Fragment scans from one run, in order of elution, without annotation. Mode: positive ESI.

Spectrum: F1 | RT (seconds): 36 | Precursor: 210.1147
Product m/z, Height
132.100, 999
86.099, 438
133.105, 195
145.049, 175
85.032, 147
174.032, 130
110.075, 120
130.046, 116
125.036, 110
167.125, 106
84.064, 99
84.960, 96
195.101, 89
106.045, 86
129.089, 82
166.042, 79
187.010, 72
201.115, 72
97.026, 68
163.058, 65
186.008, 65
168.925, 62
END

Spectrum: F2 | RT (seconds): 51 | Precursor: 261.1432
Product m/z, Height
261.140, 999
86.097, 642
246.138, 531
148.063, 510
132.105, 240
200.126, 232
118.088, 220
148.988, 203
233.047, 195
219.977, 191
227.078, 178
115.053, 158
232.138, 153
203.150, 145
99.052, 141
100.075, 141
186.014, 137
187.110, 129
225.074, 129
207.110, 124
210.108, 124
110.974, 120
END

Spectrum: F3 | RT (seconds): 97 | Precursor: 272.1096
Product m/z, Height
272.107, 999
132.084, 134
264.140, 125
127.082, 98
155.084, 96
195.094, 96
270.273, 96
114.060, 78
159.000, 78
248.895, 78
253.093, 76
130.080, 73
159.076, 73
157.134, 71
128.080, 69
182.958, 67
151.954, 65
236.098, 65
141.068, 62
191.080, 62
121.065, 60
86.101, 58
END

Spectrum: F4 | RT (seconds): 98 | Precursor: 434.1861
Product m/z, Height
434.184, 999
169.098, 58
201.070, 48
432.222, 43
219.130, 36
414.197, 36
423.264, 34
115.913, 30
406.114, 30
189.117, 27
127.086, 25
277.008, 25
157.018, 25
233.053, 23
203.148, 23
417.160, 23
205.098, 21
262.107, 21
325.152, 21
374.162, 21
377.186, 21
323.149, 21
END

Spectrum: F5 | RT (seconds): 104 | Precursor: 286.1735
Product m/z, Height
215.135, 999
173.093, 341
141.101, 281
86.098, 245
265.101, 225
169.095, 221
84.083, 217
175.121, 201
136.067, 197
269.081, 193
276.995, 189
187.107, 185
130.086, 181
188.074, 168
136.021, 153
192.073, 144
210.121, 144
203.119, 136
146.012, 132
176.037, 132
226.079, 132
112.050, 128
END

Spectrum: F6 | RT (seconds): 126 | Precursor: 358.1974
Product m/z, Height
132.102, 999
209.091, 906
181.097, 597
187.105, 581
86.098, 560
339.199, 459
110.072, 398
340.187, 357
341.188, 349
243.128, 321
356.686, 309
169.093, 268
199.108, 264
227.107, 248
102.057, 223
116.074, 219
356.197, 219
215.134, 211
141.111, 203
350.683, 195
322.183, 187
342.215, 187
END

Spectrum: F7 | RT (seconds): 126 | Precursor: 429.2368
Product m/z, Height
215.137, 999
429.240, 624
427.256, 232
217.119, 200
187.106, 135
330.171, 130
215.108, 122
316.163, 99
216.144, 94
86.098, 65
116.071, 65
314.167, 64
213.124, 56
172.110, 55
233.147, 54
427.167, 54
200.102, 52
203.099, 52
231.097, 52
297.098, 52
370.679, 51
235.107, 49
END

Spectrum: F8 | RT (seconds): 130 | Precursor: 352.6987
Product m/z, Height
159.112, 999
166.085, 658
187.071, 624
187.107, 486
120.080, 320
86.095, 279
159.079, 277
175.116, 253
203.056, 228
351.174, 222
141.068, 185
136.073, 175
173.124, 153
182.089, 141
206.125, 134
352.699, 124
350.702, 121
235.107, 119
161.089, 117
167.092, 115
185.168, 109
160.074, 107
END

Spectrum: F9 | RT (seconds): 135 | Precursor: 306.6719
Product m/z, Height
86.097, 999
188.070, 652
306.669, 620
205.096, 471
110.073, 444
272.167, 387
301.191, 365
305.168, 308
267.105, 304
176.082, 299
166.082, 246
305.118, 238
225.123, 216
175.125, 202
159.093, 185
299.177, 185
295.176, 180
130.086, 176
155.086, 176
123.078, 163
216.123, 163
304.870, 163
END

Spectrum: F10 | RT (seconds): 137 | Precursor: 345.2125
Product m/z, Height
86.097, 999
215.135, 931
345.209, 699
200.139, 683
229.153, 558
173.127, 531
186.123, 473
143.116, 452
343.708, 452
335.145, 431
229.120, 426
217.117, 384
181.094, 379
244.162, 358
228.131, 352
297.194, 347
189.125, 337
201.106, 337
343.148, 326
343.190, 315
326.164, 305
335.196, 289
END

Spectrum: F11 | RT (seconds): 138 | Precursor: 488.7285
Product m/z, Height
120.080, 999
488.730, 768
486.248, 337
229.156, 279
255.141, 269
86.098, 233
129.065, 208
201.123, 202
276.134, 202
173.053, 199
187.107, 145
459.241, 124
121.084, 122
229.117, 120
458.233, 120
227.103, 116
326.175, 116
304.155, 113
486.207, 113
369.174, 104
141.068, 98
132.102, 95
END

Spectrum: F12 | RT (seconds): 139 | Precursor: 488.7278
Product m/z, Height
488.730, 999
120.081, 854
229.154, 447
486.257, 361
187.108, 351
243.135, 241
343.204, 236
247.129, 219
255.149, 219
425.201, 216
342.173, 211
272.167, 208
169.097, 203
276.133, 188
486.191, 186
479.725, 178
121.083, 173
372.184, 173
487.206, 173
171.076, 168
216.098, 168
386.201, 165
END

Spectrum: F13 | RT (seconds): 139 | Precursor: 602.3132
Product m/z, Height
602.309, 999
244.092, 393
600.301, 376
223.110, 316
315.124, 316
457.707, 252
369.180, 248
415.167, 239
199.065, 209
527.281, 209
316.123, 196
414.197, 192
186.089, 188
310.127, 188
470.153, 188
326.174, 184
229.153, 175
367.168, 175
190.095, 171
229.113, 171
343.165, 171
425.715, 171
END

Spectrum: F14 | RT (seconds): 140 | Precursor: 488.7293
Product m/z, Height
120.081, 999
488.727, 772
486.256, 419
229.117, 377
255.147, 314
213.081, 311
229.152, 311
276.137, 293
143.117, 269
486.768, 265
230.107, 255
159.073, 245
314.172, 234
86.098, 210
159.089, 206
207.117, 199
215.141, 199
140.084, 189
244.134, 189
136.078, 185
244.167, 178
247.129, 178
END

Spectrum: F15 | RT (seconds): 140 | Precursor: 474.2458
Product m/z, Height
474.245, 999
136.074, 364
173.096, 325
229.152, 310
472.250, 285
187.105, 274
86.097, 260
215.139, 249
173.128, 242
101.072, 209
456.249, 209
84.083, 206
155.085, 198
244.097, 195
355.095, 191
472.744, 170
208.102, 166
261.144, 166
329.231, 166
244.124, 162
127.129, 159
181.059, 159
END

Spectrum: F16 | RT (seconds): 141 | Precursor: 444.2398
Product m/z, Height
229.151, 999
442.262, 761
229.116, 594
187.107, 581
215.137, 495
429.230, 344
213.124, 328
348.169, 291
129.100, 279
219.135, 279
201.117, 262
312.142, 258
136.076, 242
169.097, 233
311.133, 233
442.165, 225
265.117, 221
364.698, 221
102.055, 209
298.143, 209
442.714, 205
188.100, 201
END

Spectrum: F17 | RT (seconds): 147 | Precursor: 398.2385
Product m/z, Height
86.098, 999
187.144, 804
175.115, 520
199.180, 437
398.239, 432
227.176, 414
396.194, 404
175.094, 349
229.113, 344
110.071, 339
159.113, 302
182.077, 297
143.115, 279
373.102, 279
217.074, 270
285.153, 265
136.049, 260
129.101, 256
384.183, 256
116.073, 246
381.217, 228
394.842, 228
END

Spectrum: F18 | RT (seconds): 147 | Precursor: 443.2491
Product m/z, Height
215.138, 999
443.247, 309
129.102, 234
136.077, 208
187.108, 208
229.115, 192
330.168, 186
86.098, 156
147.113, 151
201.130, 136
217.123, 136
138.056, 134
197.093, 132
324.161, 130
411.195, 130
216.137, 128
235.141, 128
110.071, 123
185.086, 121
361.132, 119
420.193, 112
433.148, 112
END

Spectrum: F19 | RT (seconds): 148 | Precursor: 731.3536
Product m/z, Height
731.354, 999
543.243, 236
343.162, 220
201.125, 177
183.109, 172
729.382, 172
729.785, 151
315.167, 149
352.120, 141
728.874, 125
428.204, 123
515.242, 123
728.341, 123
227.107, 120
244.089, 120
315.142, 118
538.236, 118
211.104, 115
229.115, 110
444.160, 110
561.135, 110
231.101, 108
END

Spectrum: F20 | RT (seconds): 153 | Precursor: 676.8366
Product m/z, Height
231.131, 999
299.121, 239
674.345, 215
676.833, 153
232.137, 145
675.308, 129
673.338, 126
667.831, 120
120.080, 117
317.131, 117
372.186, 106
355.159, 103
212.106, 100
673.397, 99
187.142, 95
173.093, 83
202.122, 81
299.065, 78
263.103, 75
625.576, 75
180.055, 68
558.268, 68
END

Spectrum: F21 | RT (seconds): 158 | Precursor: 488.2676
Product m/z, Height
488.269, 999
215.136, 617
229.116, 521
86.096, 511
486.296, 397
302.169, 349
371.227, 338
486.222, 312
358.161, 301
229.155, 290
243.136, 279
263.136, 272
120.082, 264
244.125, 264
216.143, 257
157.094, 242
302.144, 235
215.107, 228
485.767, 228
426.693, 224
216.106, 220
486.750, 213
END

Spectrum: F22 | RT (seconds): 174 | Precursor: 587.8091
Product m/z, Height
587.810, 999
86.099, 349
585.323, 229
178.069, 202
143.115, 194
585.173, 186
171.111, 182
215.136, 163
586.309, 153
129.102, 151
586.272, 128
585.780, 116
585.284, 111
136.076, 101
488.921, 101
84.044, 99
243.133, 95
559.796, 95
201.117, 93
227.106, 93
413.229, 93
157.131, 91
END

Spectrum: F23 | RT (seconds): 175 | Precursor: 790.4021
Product m/z, Height
231.131, 999
790.396, 767
232.136, 432
787.413, 263
213.123, 220
788.396, 220
299.121, 211
197.128, 200
390.211, 169
136.075, 162
173.127, 155
788.444, 155
110.063, 142
719.859, 140
284.158, 126
238.129, 124
281.110, 122
215.138, 115
126.053, 112
312.160, 108
147.109, 106
233.148, 106
END

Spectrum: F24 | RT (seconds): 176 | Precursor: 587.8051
Product m/z, Height
587.811, 999
86.097, 510
143.119, 476
585.305, 453
120.082, 345
178.073, 342
215.139, 319
243.132, 282
585.253, 251
136.077, 235
201.122, 235
185.091, 198
216.096, 191
172.121, 174
567.253, 174
171.110, 164
227.104, 164
400.192, 164
171.076, 161
217.118, 161
197.130, 158
346.126, 144
END

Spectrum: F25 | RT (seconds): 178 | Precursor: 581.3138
Product m/z, Height
581.320, 999
215.136, 537
563.285, 520
579.264, 456
578.304, 453
173.088, 323
175.112, 291
197.125, 291
460.241, 259
578.824, 242
86.096, 230
217.112, 220
469.210, 210
227.102, 207
230.158, 200
334.127, 197
159.098, 191
572.310, 184
279.131, 181
178.075, 175
265.268, 175
170.120, 168
END

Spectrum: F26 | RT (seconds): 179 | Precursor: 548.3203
Product m/z, Height
548.325, 999
86.097, 306
229.157, 298
227.175, 255
539.815, 243
526.503, 219
136.075, 217
244.165, 210
546.266, 194
546.297, 163
187.105, 157
116.064, 137
120.081, 137
132.103, 137
545.293, 135
215.136, 133
435.730, 131
227.140, 125
233.125, 114
201.090, 108
358.198, 108
265.155, 106
END

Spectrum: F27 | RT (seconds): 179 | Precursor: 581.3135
Product m/z, Height
581.313, 999
215.137, 433
86.097, 307
579.275, 264
243.127, 224
563.276, 221
268.136, 214
578.313, 188
578.793, 185
456.228, 178
460.250, 171
201.124, 169
308.159, 166
120.077, 155
379.203, 155
130.069, 145
216.144, 143
185.139, 133
440.770, 128
186.090, 126
461.227, 126
409.207, 121
END

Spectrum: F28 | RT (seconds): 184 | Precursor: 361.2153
Product m/z, Height
86.098, 999
197.126, 987
120.079, 585
353.874, 558
359.209, 496
229.153, 460
129.103, 437
353.205, 340
359.178, 328
143.116, 261
225.119, 254
175.118, 242
286.688, 211
329.202, 211
263.155, 207
343.152, 207
217.133, 203
183.116, 199
228.134, 199
247.148, 199
171.114, 191
320.204, 191
END

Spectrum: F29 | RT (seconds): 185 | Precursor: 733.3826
Product m/z, Height
231.132, 999
731.354, 321
733.377, 279
299.122, 228
376.185, 198
564.808, 169
216.099, 155
214.088, 139
300.151, 137
213.121, 134
159.076, 129
266.122, 129
491.249, 129
199.107, 126
399.152, 126
501.690, 121
214.127, 115
244.124, 115
131.049, 112
729.259, 110
145.100, 107
335.151, 107
END

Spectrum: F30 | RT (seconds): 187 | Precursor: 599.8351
Product m/z, Height
599.832, 999
597.308, 293
86.099, 230
169.131, 207
597.801, 207
492.296, 175
596.317, 173
597.624, 173
127.085, 157
120.083, 154
101.073, 152
229.141, 152
183.146, 144
471.245, 144
596.807, 136
182.133, 133
159.077, 128
199.177, 128
279.097, 125
477.125, 123
187.098, 115
198.090, 115
END

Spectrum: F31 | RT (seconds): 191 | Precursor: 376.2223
Product m/z, Height
120.081, 999
245.131, 923
263.133, 570
166.085, 418
374.177, 358
116.074, 337
201.122, 337
188.068, 310
211.139, 310
229.154, 304
104.053, 266
130.088, 244
264.258, 244
195.094, 223
249.128, 223
197.068, 217
249.096, 212
288.147, 212
318.179, 212
189.073, 206
373.863, 206
132.104, 201
END

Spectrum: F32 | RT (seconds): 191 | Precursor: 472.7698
Product m/z, Height
472.767, 999
86.098, 693
428.261, 465
242.146, 361
229.154, 305
120.080, 203
370.210, 192
429.265, 185
173.127, 157
158.094, 142
470.297, 142
143.116, 135
408.738, 135
84.044, 128
471.239, 123
169.133, 121
175.111, 121
231.108, 121
211.158, 116
183.112, 114
247.111, 114
197.134, 105
END

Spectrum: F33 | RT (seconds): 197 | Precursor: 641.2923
Product m/z, Height
641.294, 999
272.165, 280
235.108, 269
638.295, 262
136.075, 252
159.078, 198
638.262, 194
187.073, 184
86.094, 181
175.103, 177
534.255, 177
633.287, 177
638.349, 177
154.200, 174
157.134, 174
302.093, 174
129.103, 170
215.116, 170
85.031, 164
548.267, 160
166.086, 157
344.174, 157
END

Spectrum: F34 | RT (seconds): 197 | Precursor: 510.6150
Product m/z, Height
86.097, 999
227.174, 567
199.179, 479
510.614, 407
120.080, 273
229.152, 240
129.100, 224
244.097, 167
503.255, 149
285.157, 147
155.113, 122
201.121, 122
136.072, 120
202.127, 120
247.072, 118
296.203, 113
130.099, 108
128.079, 104
169.097, 104
175.115, 104
320.161, 104
190.085, 102
END

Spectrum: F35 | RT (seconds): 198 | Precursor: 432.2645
Product m/z, Height
432.264, 999
86.098, 554
249.157, 363
430.246, 163
136.073, 162
301.127, 120
279.096, 114
173.128, 108
378.162, 101
159.069, 91
159.091, 90
199.182, 83
227.102, 77
233.089, 76
277.161, 70
430.188, 70
201.105, 69
302.142, 69
116.069, 67
146.062, 67
130.082, 65
250.158, 63
END

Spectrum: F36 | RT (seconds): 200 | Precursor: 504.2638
Product m/z, Height
438.712, 999
86.099, 835
229.150, 793
357.213, 703
502.275, 699
132.100, 689
424.717, 628
502.319, 554
501.234, 506
167.093, 497
263.135, 436
187.108, 422
195.087, 417
203.141, 361
227.119, 338
233.151, 328
318.189, 324
423.177, 314
201.123, 310
403.193, 310
197.124, 305
502.229, 281
END

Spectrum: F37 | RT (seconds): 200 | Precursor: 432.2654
Product m/z, Height
432.266, 999
86.098, 610
136.075, 258
197.129, 123
120.078, 119
170.058, 119
301.037, 119
159.085, 110
200.178, 110
273.142, 105
279.099, 105
369.121, 105
313.141, 103
183.143, 96
129.106, 94
351.712, 94
175.126, 91
187.112, 91
224.043, 91
277.159, 91
360.148, 91
392.176, 87
END

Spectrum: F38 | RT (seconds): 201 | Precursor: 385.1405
Product m/z, Height
303.168, 999
180.101, 855
124.075, 187
304.175, 184
120.080, 99
191.116, 85
383.213, 52
121.089, 50
86.097, 46
166.086, 39
347.185, 36
129.104, 34
385.137, 31
370.247, 31
283.136, 30
181.099, 29
134.101, 28
365.405, 25
161.094, 25
308.170, 24
369.236, 24
219.109, 23
END

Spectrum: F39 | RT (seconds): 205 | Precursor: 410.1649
Product m/z, Height
136.073, 999
86.096, 975
313.116, 761
201.124, 714
282.176, 631
325.152, 583
203.085, 535
326.154, 511
157.134, 488
177.213, 476
180.108, 476
263.167, 464
245.128, 452
277.198, 452
294.786, 440
366.096, 428
205.090, 416
363.819, 416
390.088, 416
367.089, 405
153.100, 392
349.114, 392
END

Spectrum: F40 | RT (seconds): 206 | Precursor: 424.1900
Product m/z, Height
180.101, 999
303.170, 884
377.139, 333
120.080, 253
353.245, 245
304.177, 237
359.127, 234
298.093, 214
422.216, 207
415.272, 195
424.188, 191
303.313, 180
254.072, 172
407.200, 172
181.104, 165
218.048, 165
315.191, 157
249.069, 153
345.150, 153
135.083, 142
130.081, 134
304.144, 134
END

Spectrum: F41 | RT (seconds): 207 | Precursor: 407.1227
Product m/z, Height
325.152, 999
202.086, 599
326.159, 287
405.188, 272
369.241, 247
86.098, 233
308.133, 211
213.122, 182
388.180, 182
245.138, 171
387.247, 171
146.056, 160
376.698, 160
98.022, 156
239.118, 153
358.098, 149
168.064, 145
128.075, 142
223.104, 142
341.109, 142
388.251, 138
387.896, 134
END

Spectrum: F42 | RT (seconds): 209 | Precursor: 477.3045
Product m/z, Height
227.174, 999
477.306, 735
199.180, 476
340.258, 356
86.098, 351
364.218, 333
228.178, 158
397.212, 148
284.118, 123
475.279, 119
229.160, 118
263.131, 116
307.684, 116
215.140, 109
116.075, 107
159.092, 104
200.183, 104
173.124, 93
256.127, 89
218.148, 87
221.128, 86
120.080, 84
END

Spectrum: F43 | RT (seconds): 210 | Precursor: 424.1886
Product m/z, Height
180.101, 999
424.183, 790
303.168, 678
86.098, 231
254.065, 199
304.167, 193
327.130, 183
405.307, 151
187.110, 145
214.074, 141
371.254, 135
215.143, 132
422.285, 132
372.665, 129
422.242, 129
167.093, 125
359.126, 122
402.691, 119
414.425, 119
162.092, 116
192.055, 116
195.030, 112
END

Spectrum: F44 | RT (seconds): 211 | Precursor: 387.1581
Product m/z, Height
180.101, 999
305.184, 333
181.105, 103
303.170, 98
306.192, 47
126.093, 30
385.216, 29
304.169, 27
120.081, 22
END

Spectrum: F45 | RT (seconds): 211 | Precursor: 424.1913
Product m/z, Height
180.102, 999
303.170, 947
304.175, 432
281.127, 417
86.098, 360
117.840, 335
272.083, 329
422.186, 329
116.070, 319
136.073, 288
258.764, 268
132.094, 262
327.132, 242
369.243, 232
345.223, 206
157.136, 190
422.283, 190
199.109, 185
362.137, 185
161.082, 180
384.953, 180
418.214, 180
END

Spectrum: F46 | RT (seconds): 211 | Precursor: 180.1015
Product m/z, Height
180.103, 999
121.086, 226
175.026, 151
120.075, 139
163.130, 91
162.095, 75
109.100, 71
115.071, 63
139.967, 44
END

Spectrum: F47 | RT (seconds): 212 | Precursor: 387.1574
Product m/z, Height
180.101, 999
305.184, 284
303.169, 114
181.107, 102
306.190, 59
126.090, 32
138.092, 29
385.228, 25
86.099, 22
385.204, 22
116.069, 21
120.081, 21
134.096, 21
END

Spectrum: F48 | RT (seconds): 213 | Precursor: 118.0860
Product m/z, Height
118.087, 999
99.063, 110
END

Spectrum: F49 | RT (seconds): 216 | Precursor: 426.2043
Product m/z, Height
180.100, 999
305.185, 644
424.187, 275
306.187, 134
181.102, 98
86.098, 96
121.088, 85
136.079, 82
129.103, 69
426.206, 65
389.262, 62
303.172, 59
303.125, 58
424.474, 56
298.160, 52
185.128, 51
116.073, 48
156.078, 48
201.118, 48
197.131, 47
247.098, 46
327.154, 46
END

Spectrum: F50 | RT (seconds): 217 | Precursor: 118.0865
Product m/z, Height
118.086, 999
98.972, 111
END

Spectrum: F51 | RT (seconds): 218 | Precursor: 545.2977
Product m/z, Height
229.154, 999
86.098, 689
136.074, 450
542.278, 271
300.154, 242
391.191, 242
498.493, 238
278.116, 232
120.081, 215
542.351, 202
507.503, 176
212.102, 166
215.140, 166
260.107, 163
315.158, 153
170.061, 150
229.114, 150
231.032, 150
398.194, 150
197.165, 144
230.156, 144
386.234, 144
END

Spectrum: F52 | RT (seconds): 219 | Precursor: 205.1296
Product m/z, Height
205.128, 999
155.101, 164
171.075, 120
145.101, 102
130.998, 95
196.129, 91
131.090, 80
178.123, 44
END

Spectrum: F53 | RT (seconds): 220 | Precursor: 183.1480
Product m/z, Height
156.138, 999
183.146, 785
159.970, 655
141.959, 291
113.963, 217
157.140, 210
177.980, 174
158.971, 134
131.971, 127
153.031, 127
163.016, 124
167.011, 104
153.075, 87
160.056, 87
161.065, 80
155.970, 77
94.063, 70
100.081, 70
156.066, 70
161.967, 70
97.968, 67
136.080, 60
END

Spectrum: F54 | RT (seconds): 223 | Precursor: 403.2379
Product m/z, Height
187.141, 999
229.153, 777
110.074, 290
386.164, 247
365.192, 215
209.109, 197
188.146, 175
195.114, 175
399.238, 175
353.164, 172
387.176, 165
206.125, 158
142.120, 150
141.088, 147
360.367, 147
230.155, 143
371.123, 143
301.148, 140
164.054, 132
238.116, 132
245.128, 132
245.008, 125
END

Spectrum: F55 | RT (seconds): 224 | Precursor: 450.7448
Product m/z, Height
136.075, 999
104.054, 683
219.079, 555
215.108, 445
129.100, 406
247.071, 387
448.251, 311
449.241, 311
245.121, 272
449.211, 272
159.089, 268
249.164, 263
425.264, 258
267.120, 253
261.161, 239
88.039, 234
271.206, 229
226.115, 225
264.106, 220
110.073, 215
167.079, 215
410.146, 215
END

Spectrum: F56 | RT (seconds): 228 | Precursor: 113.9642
Product m/z, Height
113.963, 999
94.021, 151
90.948, 105
104.025, 50
END

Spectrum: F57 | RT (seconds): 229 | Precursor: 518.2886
Product m/z, Height
86.096, 999
116.072, 662
136.076, 624
480.277, 619
462.264, 552
159.091, 468
284.159, 413
189.088, 354
278.114, 341
120.079, 337
137.079, 329
518.288, 329
110.076, 325
512.288, 320
390.237, 257
161.089, 236
516.184, 236
438.716, 232
227.173, 223
171.111, 207
199.184, 207
126.055, 202
END

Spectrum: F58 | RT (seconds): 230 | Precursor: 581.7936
Product m/z, Height
215.138, 999
229.152, 636
86.098, 390
579.304, 340
581.794, 282
216.138, 278
129.104, 273
358.215, 251
120.083, 220
173.123, 211
579.357, 211
569.790, 206
573.284, 202
299.183, 193
505.686, 193
523.257, 193
573.927, 188
524.261, 184
578.340, 175
113.072, 166
136.074, 166
573.605, 166
END

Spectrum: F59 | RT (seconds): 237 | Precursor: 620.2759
Product m/z, Height
620.281, 999
217.134, 390
261.085, 292
253.087, 228
183.154, 221
245.127, 213
242.149, 205
618.302, 198
426.754, 170
86.099, 167
360.190, 167
431.265, 167
234.128, 160
505.204, 160
167.086, 150
305.190, 147
618.350, 145
170.055, 140
175.127, 134
389.259, 127
159.085, 124
242.116, 124
END

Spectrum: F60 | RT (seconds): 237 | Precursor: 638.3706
Product m/z, Height
638.369, 999
86.098, 782
227.174, 540
636.304, 292
136.077, 222
199.179, 211
326.250, 199
635.857, 188
558.247, 153
263.145, 147
225.094, 144
160.095, 141
376.224, 141
87.056, 136
574.276, 136
279.159, 133
229.142, 121
187.148, 118
125.926, 115
139.075, 115
266.098, 115
311.177, 115
END

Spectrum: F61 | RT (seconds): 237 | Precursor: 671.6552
Product m/z, Height
671.657, 999
159.092, 382
204.133, 197
562.759, 166
130.062, 163
665.315, 147
132.080, 140
665.660, 135
141.102, 130
185.065, 122
598.255, 122
669.437, 119
563.249, 114
634.284, 111
136.076, 110
252.117, 108
357.156, 103
393.161, 103
199.082, 92
390.143, 90
589.294, 89
633.774, 89
END

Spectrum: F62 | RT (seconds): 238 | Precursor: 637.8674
Product m/z, Height
637.865, 999
326.243, 354
227.173, 320
199.182, 295
635.374, 286
249.162, 239
211.141, 230
130.062, 226
285.150, 209
635.309, 192
326.206, 188
600.269, 188
227.103, 184
131.066, 179
169.130, 179
261.085, 179
528.561, 175
555.274, 166
564.758, 166
125.072, 162
425.312, 158
632.522, 158
END

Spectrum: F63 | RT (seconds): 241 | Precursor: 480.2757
Product m/z, Height
480.282, 999
126.024, 428
462.264, 419
406.491, 296
478.258, 288
478.303, 255
477.234, 247
225.159, 230
136.075, 226
337.240, 218
321.151, 214
120.081, 206
133.102, 181
161.131, 177
447.272, 177
300.165, 173
153.063, 169
171.120, 160
243.085, 160
342.234, 156
159.079, 152
193.120, 144
END

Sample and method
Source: Mus musculus
MS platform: maXis
Extract: ethanol-water (9:1)
Method: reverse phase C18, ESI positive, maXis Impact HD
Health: T1d, NASH driven HCC
Genotype: Pigr knockout
Strain: C57Bl/6
Treatment: high-fat diet
Antibiotics: none
Time: 6 months
Material: feces
Data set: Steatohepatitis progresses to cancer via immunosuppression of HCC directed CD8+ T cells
